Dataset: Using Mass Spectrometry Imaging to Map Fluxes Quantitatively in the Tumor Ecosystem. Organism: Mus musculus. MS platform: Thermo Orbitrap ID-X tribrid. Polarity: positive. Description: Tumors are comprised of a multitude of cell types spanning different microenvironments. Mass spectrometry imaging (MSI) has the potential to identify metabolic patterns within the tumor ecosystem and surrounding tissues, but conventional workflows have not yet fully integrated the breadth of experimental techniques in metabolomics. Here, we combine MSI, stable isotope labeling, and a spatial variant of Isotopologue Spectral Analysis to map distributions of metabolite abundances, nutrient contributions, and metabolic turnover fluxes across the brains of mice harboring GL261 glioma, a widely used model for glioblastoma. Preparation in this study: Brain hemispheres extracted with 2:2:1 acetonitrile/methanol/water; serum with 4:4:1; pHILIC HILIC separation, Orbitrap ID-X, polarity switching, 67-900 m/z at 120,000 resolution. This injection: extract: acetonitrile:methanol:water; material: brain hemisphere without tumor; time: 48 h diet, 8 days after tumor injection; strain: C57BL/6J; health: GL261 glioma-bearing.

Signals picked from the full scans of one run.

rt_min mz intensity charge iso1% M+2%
4.40 248.145 1.4e5 1 18 12
4.40 150.057 1.1e5 - - -
4.40 144.982 9.8e4 - - -
4.43 138.055 3.5e5 1 6 -
4.43 91.029 1.3e5 - - -
4.43 122.096 1.0e5 1 6 -
4.46 133.032 4.0e5 1 10 3
4.49 104.053 1.7e5 - - -
4.49 151.062 1.5e5 1 2 3
4.49 104.071 8.7e4 - - -
4.56 92.037 6.6e5 - - -
4.56 188.069 6.0e5 - - -
4.56 79.042 1.5e5 - - -
4.56 81.045 1.5e5 - - -
4.56 91.029 1.3e5 - - -
4.56 112.049 8.6e4 - - -
4.59 112.050 8.4e5 1 15 9
4.59 112.049 1.5e5 1 14 13
4.62 144.982 2.5e5 1 4 54
4.65 188.068 3.0e5 1 16 5
4.65 116.064 1.9e5 - - -
4.68 188.071 2.5e6 1 11 1
4.68 205.097 1.1e6 1 10 -
4.68 244.093 3.4e5 1 9 3
4.68 146.060 2.6e5 1 8 -
4.68 115.061 2.5e5 - - -
4.68 118.065 2.1e5 1 4 2
4.68 487.178 1.7e5 1 18 7
4.68 205.094 1.7e5 1 6 3
4.68 113.054 1.6e5 1 12 20
4.68 114.057 1.4e5 - - -
4.68 144.081 1.3e5 1 8 -
4.68 212.092 9.7e4 - - -
4.72 104.071 2.3e5 1 4 -
4.75 171.113 1.4e5 - - -
4.78 118.086 1.5e5 - - -
4.81 130.085 8.2e4 - - -
4.88 118.086 2.4e6 1 6 2
4.88 166.072 9.5e4 1 19 6
4.91 92.037 6.3e5 - - -
4.91 118.085 4.7e5 1 5 9
4.91 72.080 3.2e5 1 2 -
4.91 130.086 3.0e5 1 5 -
4.91 116.070 1.8e5 - - -
4.91 212.092 1.1e5 - - -
4.94 81.045 1.4e5 - - -
4.97 117.074 3.9e5 - - -
4.97 160.097 8.8e4 1 6 -
5.00 70.065 6.1e5 - - -
5.00 121.087 3.6e5 - - -
5.00 146.980 1.6e5 - - -
5.03 119.081 6.7e5 1 13 11
5.03 71.068 1.4e5 - - -
5.03 73.075 8.6e4 - - -
5.07 116.071 6.8e6 - - -
5.07 117.074 1.3e6 1 11 9
5.07 116.069 1.3e6 - - -
5.07 118.077 8.9e5 1 13 9
5.07 70.065 8.3e5 1 4 14
5.07 121.087 5.6e5 - - -
5.07 120.084 4.7e5 1 15 -
5.07 70.065 2.2e5 - - -
5.07 74.079 8.5e4 - - -
5.10 71.069 1.7e5 - - -
5.16 79.042 1.4e5 - - -
5.16 122.096 9.9e4 - - -
5.19 152.056 7.7e5 1 17 8
5.19 231.170 1.5e5 1 13 17
5.19 152.055 1.2e5 1 13 9
5.19 268.104 8.1e4 - - -
5.22 276.144 2.5e5 1 12 -
5.22 284.099 1.6e5 1 21 17
5.26 170.092 4.5e5 - - -
5.32 189.123 9.9e4 - - -
5.32 122.096 9.4e4 - - -
5.35 160.133 8.9e5 - - -
5.35 165.054 4.7e5 - - -
5.35 160.131 1.2e5 - - -
5.38 162.112 5.4e7 1 8 1
5.38 162.110 7.5e6 1 8 4
5.38 182.081 1.9e6 1 9 -
5.38 136.076 5.8e5 1 7 -
5.38 91.054 3.9e5 1 5 -
5.38 102.091 2.6e5 - - -
5.38 182.079 2.4e5 - - -
5.38 354.134 2.2e5 1 38 17
5.38 103.039 2.1e5 - - -
5.38 119.049 1.8e5 1 7 -
5.38 163.110 1.7e5 1 12 -
5.38 123.044 1.6e5 1 9 -
5.38 173.477 1.4e5 - - -
5.38 118.065 1.2e5 1 13 -
5.38 147.044 1.2e5 1 10 -
5.41 182.081 1.6e6 1 10 -
5.41 146.116 2.6e5 - - -
5.41 349.118 1.5e5 - - -
5.41 352.128 1.3e5 - - -
5.41 121.966 8.4e4 - - -
5.41 351.124 8.3e4 - - -
5.41 136.074 7.8e4 1 14 -
